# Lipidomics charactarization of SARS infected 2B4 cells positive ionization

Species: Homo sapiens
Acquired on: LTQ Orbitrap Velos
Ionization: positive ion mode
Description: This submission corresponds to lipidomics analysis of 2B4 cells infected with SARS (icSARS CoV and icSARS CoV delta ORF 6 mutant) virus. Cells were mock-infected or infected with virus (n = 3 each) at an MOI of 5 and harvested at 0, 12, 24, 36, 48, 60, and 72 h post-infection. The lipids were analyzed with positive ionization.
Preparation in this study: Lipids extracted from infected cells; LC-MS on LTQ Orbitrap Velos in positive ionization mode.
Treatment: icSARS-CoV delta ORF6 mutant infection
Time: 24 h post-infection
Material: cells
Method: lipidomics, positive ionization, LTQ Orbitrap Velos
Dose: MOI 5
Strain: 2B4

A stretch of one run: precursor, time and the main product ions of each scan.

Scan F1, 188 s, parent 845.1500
828.245 (999)
659.585 (893)
827.400 (855)
826.535 (805)
660.652 (633)
810.297 (562)
829.486 (289)
799.019 (280)
823.718 (279)
801.422 (214)
776.546 (185)
813.079 (178)
800.638 (175)
641.558 (174)
645.570 (173)
791.302 (118)
691.354 (117)
769.201 (114)
836.696 (114)
657.769 (108)
563.569 (105)
368.243 (102)

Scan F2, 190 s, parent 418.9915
401.137 (999)
402.235 (934)
363.234 (763)
400.352 (191)
409.849 (106)
275.176 (104)
265.255 (100)
403.049 (94)
410.692 (83)
127.071 (79)
383.297 (68)
293.260 (62)
375.250 (49)
397.689 (40)

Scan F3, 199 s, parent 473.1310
455.196 (999)
431.044 (505)
413.045 (495)
464.715 (285)
456.174 (261)
429.280 (245)
463.754 (197)
417.299 (110)
441.008 (97)
395.024 (90)
411.378 (89)
401.249 (80)
273.241 (69)
375.153 (55)
399.361 (54)
265.172 (54)
437.240 (51)
414.158 (50)
283.195 (46)
446.242 (43)
341.295 (42)
361.042 (41)

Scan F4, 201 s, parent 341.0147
323.132 (999)
322.151 (206)
326.018 (202)
325.011 (163)
324.128 (162)
235.052 (149)
295.113 (138)
305.028 (120)
285.166 (112)
297.181 (100)
281.170 (82)
133.006 (76)
177.164 (68)
267.251 (67)
265.256 (64)
283.143 (58)
279.055 (55)
313.148 (54)
268.927 (51)
298.268 (50)
243.090 (49)
253.114 (47)

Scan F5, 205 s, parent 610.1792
285.007 (999)
355.067 (817)
221.082 (488)
299.059 (441)
149.043 (362)
281.049 (281)
239.093 (277)
400.981 (236)
344.973 (164)
418.991 (151)
91.057 (138)
167.054 (103)
268.977 (58)
266.996 (58)
225.041 (53)
415.033 (52)

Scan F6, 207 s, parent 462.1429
445.141 (999)
444.310 (283)
452.957 (96)
453.775 (49)

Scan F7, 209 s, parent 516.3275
498.193 (999)
499.277 (881)
430.901 (526)
379.889 (485)
507.026 (190)
481.131 (186)
507.895 (130)
480.288 (116)
473.215 (115)
486.039 (93)
381.001 (89)
472.181 (89)
456.033 (86)
355.323 (71)
494.596 (69)
500.141 (61)
474.432 (54)
505.010 (54)
482.081 (52)
454.054 (52)
442.470 (50)
401.056 (50)

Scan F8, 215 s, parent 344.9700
327.093 (999)
328.976 (205)
326.164 (187)
328.117 (75)

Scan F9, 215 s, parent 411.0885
394.078 (999)
327.074 (461)
366.084 (289)
133.064 (170)
384.046 (139)
174.017 (96)
395.069 (92)
147.895 (63)
111.045 (62)
321.049 (60)
209.844 (59)
138.054 (58)
105.033 (57)
296.902 (55)
270.130 (52)

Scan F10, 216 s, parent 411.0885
393.225 (999)
394.207 (276)
369.197 (241)
274.929 (195)
402.019 (187)
402.814 (176)
367.369 (127)
326.905 (106)
368.255 (96)
365.238 (86)
375.247 (69)
379.948 (61)
389.446 (54)
299.142 (52)
243.160 (48)
392.394 (47)
223.907 (45)
353.159 (45)
297.195 (44)
397.006 (44)
298.257 (42)
355.213 (42)

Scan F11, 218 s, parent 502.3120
485.273 (999)
484.202 (720)
361.323 (365)
493.181 (311)
494.042 (187)
466.059 (124)
496.965 (120)
415.203 (118)
416.804 (103)
417.877 (100)
480.969 (94)
281.028 (82)
458.310 (80)
486.246 (78)
397.231 (76)
467.223 (60)
402.311 (58)
299.070 (58)
308.950 (56)
459.494 (55)
395.263 (53)
388.186 (50)

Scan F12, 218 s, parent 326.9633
326.961 (999)
98.983 (363)
156.947 (124)
174.991 (88)
308.059 (36)
285.008 (25)
133.085 (22)
153.069 (16)
233.035 (15)
